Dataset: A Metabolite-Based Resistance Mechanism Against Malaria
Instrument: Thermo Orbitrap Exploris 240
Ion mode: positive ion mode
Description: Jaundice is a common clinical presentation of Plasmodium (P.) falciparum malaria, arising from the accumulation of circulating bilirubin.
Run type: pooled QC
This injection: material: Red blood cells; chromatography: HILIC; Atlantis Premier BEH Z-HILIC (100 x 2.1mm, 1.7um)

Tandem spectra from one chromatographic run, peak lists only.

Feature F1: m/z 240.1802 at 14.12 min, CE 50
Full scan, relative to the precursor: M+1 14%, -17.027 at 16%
61.6830 86
64.6814 100
99.1025 86
113.3940 97
157.1953 88
179.1519 91

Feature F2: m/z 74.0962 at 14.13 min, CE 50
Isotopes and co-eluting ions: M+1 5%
46.0650 11
74.0964 100

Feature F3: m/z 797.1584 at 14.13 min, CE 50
654.3550 100
701.4005 74
741.2996 98

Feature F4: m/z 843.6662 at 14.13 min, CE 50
417.1053 100
463.5605 94
527.7944 98

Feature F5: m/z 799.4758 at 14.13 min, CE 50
1281.3552 90
1835.5663 100
4424.4673 95

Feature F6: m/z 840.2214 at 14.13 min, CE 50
93.0449 17
110.0712 100
120.0811 29
129.1020 35

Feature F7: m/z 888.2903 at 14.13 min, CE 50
110.0714 100
282.7863 45
325.3058 48
362.8421 53
365.7156 63
696.4182 63
843.0888 58

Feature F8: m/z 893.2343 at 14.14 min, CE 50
654.3616 100
876.7593 70

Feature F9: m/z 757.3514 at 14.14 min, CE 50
445.2091 100

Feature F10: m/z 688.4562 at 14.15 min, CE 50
84.0806 45
86.0967 58
110.0712 100
129.1030 36
387.3267 36

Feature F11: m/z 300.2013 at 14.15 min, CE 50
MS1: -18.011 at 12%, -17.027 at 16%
57.2661 75
89.0595 100
101.1099 78

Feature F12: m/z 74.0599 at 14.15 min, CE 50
46.0651 100
74.0601 7

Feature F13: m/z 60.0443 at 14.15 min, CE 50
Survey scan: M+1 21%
42.0338 2
43.0178 36
60.0443 100

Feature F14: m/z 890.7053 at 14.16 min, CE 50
451.2678 24
476.2642 27
524.2462 31
553.3090 45
613.3564 27
654.3580 100
655.3592 50
737.3754 29
767.4444 96
768.4443 55
772.4219 38
780.4474 34
829.4362 35

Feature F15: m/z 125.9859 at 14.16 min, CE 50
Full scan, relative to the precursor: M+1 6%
68.0058 34
84.9596 71
86.0713 34
108.0447 100

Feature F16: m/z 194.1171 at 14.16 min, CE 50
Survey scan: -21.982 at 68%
58.0652 38
107.0491 22
135.0441 100
194.1177 60

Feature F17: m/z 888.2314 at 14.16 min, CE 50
94.3498 77
109.5248 75
110.0713 100
167.1509 80
214.9539 69
369.5211 71

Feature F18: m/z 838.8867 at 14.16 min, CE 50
87.7058 50
110.0709 100
124.5915 53
150.2456 48
226.4687 43
228.4224 64
250.6673 42
263.0506 49
263.6703 47
431.1548 55

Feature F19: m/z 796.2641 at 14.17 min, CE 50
796.9502 100
1514.6158 69
2282.8083 81

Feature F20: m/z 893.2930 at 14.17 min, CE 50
502.9362 100
571.9152 86

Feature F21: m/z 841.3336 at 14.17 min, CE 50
400.1618 32
425.2122 23
467.1879 35
524.2456 29
538.2269 42
553.3137 38
621.3560 24
637.3373 36
654.3546 100
749.4533 35
750.4346 28
760.4047 28
767.4448 89
768.4543 25
772.4282 38
773.9305 34
828.4534 24
833.4687 26

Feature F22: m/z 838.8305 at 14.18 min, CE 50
110.0713 100
120.0807 68
758.0541 47
822.1323 37

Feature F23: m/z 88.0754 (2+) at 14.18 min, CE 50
43.0179 21
43.0542 9
47.1504 10
67.1502 8
70.0651 50
75.1662 10
81.3202 8
88.0756 100
118.4030 9
128.3215 8

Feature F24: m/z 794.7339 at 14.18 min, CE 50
172.2654 100
186.3565 90
207.5105 84
228.4237 98
252.3185 93
263.6750 91

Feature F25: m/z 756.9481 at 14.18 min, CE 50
654.3611 100

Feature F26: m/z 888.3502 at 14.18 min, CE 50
110.0716 100
120.0818 29
152.1958 24
538.2856 27

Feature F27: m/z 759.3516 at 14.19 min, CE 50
571.9192 100

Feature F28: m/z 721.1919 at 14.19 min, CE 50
721.2899 100
721.5262 74
1299.4059 74
2179.1689 73

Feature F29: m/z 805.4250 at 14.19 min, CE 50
419.8971 77
419.9712 99
441.3659 88
467.6765 84
472.1220 83
487.2016 76
531.1233 88
551.2784 91
591.3639 76
623.8458 81
645.3421 84
685.7759 78
714.3683 85
736.3147 96
781.4459 100

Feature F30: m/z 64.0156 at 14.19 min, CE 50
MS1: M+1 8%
41.2843 100
57.3836 82

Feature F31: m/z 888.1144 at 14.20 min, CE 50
228.4333 100
309.1776 87
643.4465 95

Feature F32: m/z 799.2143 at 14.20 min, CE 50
564.4557 93
768.4604 100

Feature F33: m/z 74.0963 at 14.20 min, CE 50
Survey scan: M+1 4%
46.0650 10
74.0964 100

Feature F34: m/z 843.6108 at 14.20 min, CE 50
654.3788 100

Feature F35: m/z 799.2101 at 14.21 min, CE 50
553.4830 88
665.5430 100
767.4379 97

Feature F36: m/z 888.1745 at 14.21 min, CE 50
1848.7960 78
2136.4036 86
3374.9375 100

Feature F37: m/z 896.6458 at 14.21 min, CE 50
488.2429 100
516.2139 83

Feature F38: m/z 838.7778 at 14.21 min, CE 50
95.0306 49
110.0713 100
130.8760 33
634.8808 36
718.8641 34

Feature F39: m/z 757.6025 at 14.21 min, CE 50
604.7391 100

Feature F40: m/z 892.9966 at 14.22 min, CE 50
1026.2493 79
1155.1553 100
1220.0117 91
1311.8434 75
1896.4630 87
3640.7119 83

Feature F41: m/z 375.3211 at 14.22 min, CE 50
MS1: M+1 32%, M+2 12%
56.9949 82
58.2707 93
228.4144 100

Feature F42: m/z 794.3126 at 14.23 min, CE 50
415.3767 77
416.5713 73
438.2999 82
439.3390 100
463.7760 78
467.8559 80
491.5401 71
531.2457 88
564.5372 78
567.1676 67
583.4836 77
621.2012 69
681.8179 84
718.6713 92

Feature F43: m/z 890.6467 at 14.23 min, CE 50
425.2128 21
524.2491 18
538.2276 18
553.3098 36
593.3372 19
637.3304 18
654.3571 100
655.3615 26
656.3696 25
749.4388 27
767.4420 69
768.4506 45
772.4269 32
772.9337 22
813.4214 22
820.4849 28
839.4492 18
866.5076 32

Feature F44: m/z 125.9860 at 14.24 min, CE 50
64.9572 51
84.9599 100
108.0446 90

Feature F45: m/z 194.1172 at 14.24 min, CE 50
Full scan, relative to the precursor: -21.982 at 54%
58.0653 33
107.0489 15
117.0684 10
135.0440 100
194.1173 48

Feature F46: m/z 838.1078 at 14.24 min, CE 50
110.0714 100
228.4212 85
282.8509 76
675.1523 77

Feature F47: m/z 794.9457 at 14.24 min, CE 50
83.5545 66
228.4222 100
238.3839 63
238.9894 78
358.1984 62
663.0060 79

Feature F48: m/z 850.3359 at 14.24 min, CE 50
419.7105 80
435.8828 84
455.9493 84
493.9274 76
507.1933 73
525.7121 87
554.9319 82
563.7660 76
565.7759 76
594.9841 75
615.6288 77
718.3998 75
731.7861 86
737.7393 79
743.6463 83
768.6206 77
791.6979 100
815.0793 78

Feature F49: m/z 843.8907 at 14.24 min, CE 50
958.0536 100
2000.2495 78
2854.5166 95

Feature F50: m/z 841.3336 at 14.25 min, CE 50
425.2146 22
466.2655 37
497.7796 28
524.2512 29
553.3063 46
654.3585 94
656.8797 26
728.9146 32
749.4448 31
767.4445 100
768.4547 45
772.9369 29
773.9217 29
775.4478 37
792.8607 27
812.4202 35

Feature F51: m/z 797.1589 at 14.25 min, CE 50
553.3143 48
654.3549 73
767.4457 100
795.0727 49

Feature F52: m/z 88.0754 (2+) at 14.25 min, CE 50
43.0178 18
70.0650 54
70.4066 9
71.0488 11
88.0756 100
94.2441 8
132.8665 10

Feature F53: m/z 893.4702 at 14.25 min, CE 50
775.6455 86
889.2994 100

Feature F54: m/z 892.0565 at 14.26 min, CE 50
517.2546 100

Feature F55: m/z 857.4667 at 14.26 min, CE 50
110.0714 100
120.0810 36
129.1025 96
227.2648 25
231.2812 25
239.9473 29
630.3920 25

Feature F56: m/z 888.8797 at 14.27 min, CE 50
110.0717 100
152.9669 50
265.9109 52
382.4677 58
642.2596 55

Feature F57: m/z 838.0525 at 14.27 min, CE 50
115.0783 93
145.1068 89
472.6988 100
639.2435 98

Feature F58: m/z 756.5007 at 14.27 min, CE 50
84.0808 58
86.0965 52
110.0710 100
120.0809 47
129.1024 36
515.4073 33

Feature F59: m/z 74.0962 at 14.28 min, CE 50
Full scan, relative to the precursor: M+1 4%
46.0651 11
74.0964 100

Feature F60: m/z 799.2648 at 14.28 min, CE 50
542.8034 75
654.3527 100

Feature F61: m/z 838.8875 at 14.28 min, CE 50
110.0715 100
120.0814 35
136.0758 31
153.9798 28

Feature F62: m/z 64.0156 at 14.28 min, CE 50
40.2985 78
41.8389 70
42.1623 75
42.5755 79
45.4049 73
46.2826 73
46.8269 72
48.4230 68
48.9252 69
50.9142 68
51.5568 100
51.5824 80
56.5863 89
58.9585 70
58.9793 69
59.2467 71
60.3152 72
62.3095 72

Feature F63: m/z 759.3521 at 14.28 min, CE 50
484.9338 100

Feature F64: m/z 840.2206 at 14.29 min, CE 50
560.3274 100

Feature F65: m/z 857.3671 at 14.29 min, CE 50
110.0711 100
120.0807 29
129.1023 68
394.6588 17

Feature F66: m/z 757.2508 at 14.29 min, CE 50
654.3589 100

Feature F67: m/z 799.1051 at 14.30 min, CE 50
419.9167 87
422.8787 68
455.1147 100
484.6487 95
534.9933 83
552.2250 88
590.7374 69
636.2740 84
640.6330 94
686.0469 76
701.2610 91
773.6770 75

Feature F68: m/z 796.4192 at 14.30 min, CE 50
419.3807 89
426.1467 83
436.3535 73
446.4255 76
459.8071 86
463.0812 73
480.5070 89
500.2666 97
549.0432 98
590.2928 75
641.8912 99
659.9160 85
699.2211 79
711.7277 96
714.4607 93
723.2214 94
744.8323 100
787.4789 92

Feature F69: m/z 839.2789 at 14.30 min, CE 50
110.0713 100
120.0809 69
306.9204 65
338.3308 55

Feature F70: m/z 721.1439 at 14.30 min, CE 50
417.2052 72
424.6768 78
427.4456 100
431.6321 78
444.4653 80
448.7354 68
458.6397 71
475.3857 80
498.6941 87
521.8063 77
586.2961 83
593.3338 84
610.5738 70
671.2355 93

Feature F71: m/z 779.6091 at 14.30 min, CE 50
411.7546 71
432.3945 78
447.1225 80
490.5544 100
490.6790 79
512.2148 81
535.6571 88
566.2043 78
631.5690 67
642.2000 83
649.7222 87
654.6392 80
664.2014 90
667.3177 69
719.5611 67
731.2763 94
736.5884 75
741.3417 67

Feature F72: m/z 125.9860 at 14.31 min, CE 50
44.7216 50
53.1699 49
53.7263 54
71.2958 56
78.1904 61
82.1808 52
84.9600 100
92.7532 52
108.0445 68
117.8400 60

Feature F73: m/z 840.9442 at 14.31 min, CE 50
445.2100 27
524.2496 26
542.2853 33
553.3092 63
554.3012 28
636.8473 37
637.3375 44
654.3603 96
655.3618 34
727.3840 34
749.4465 49
767.4473 100
773.4265 29
791.4067 30
795.4055 28
807.4158 27
820.4827 56
831.4586 30

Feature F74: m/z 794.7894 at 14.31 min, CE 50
94.8333 85
112.6263 82
133.0141 90
175.6938 77
203.1227 88
228.4246 100
344.6429 81
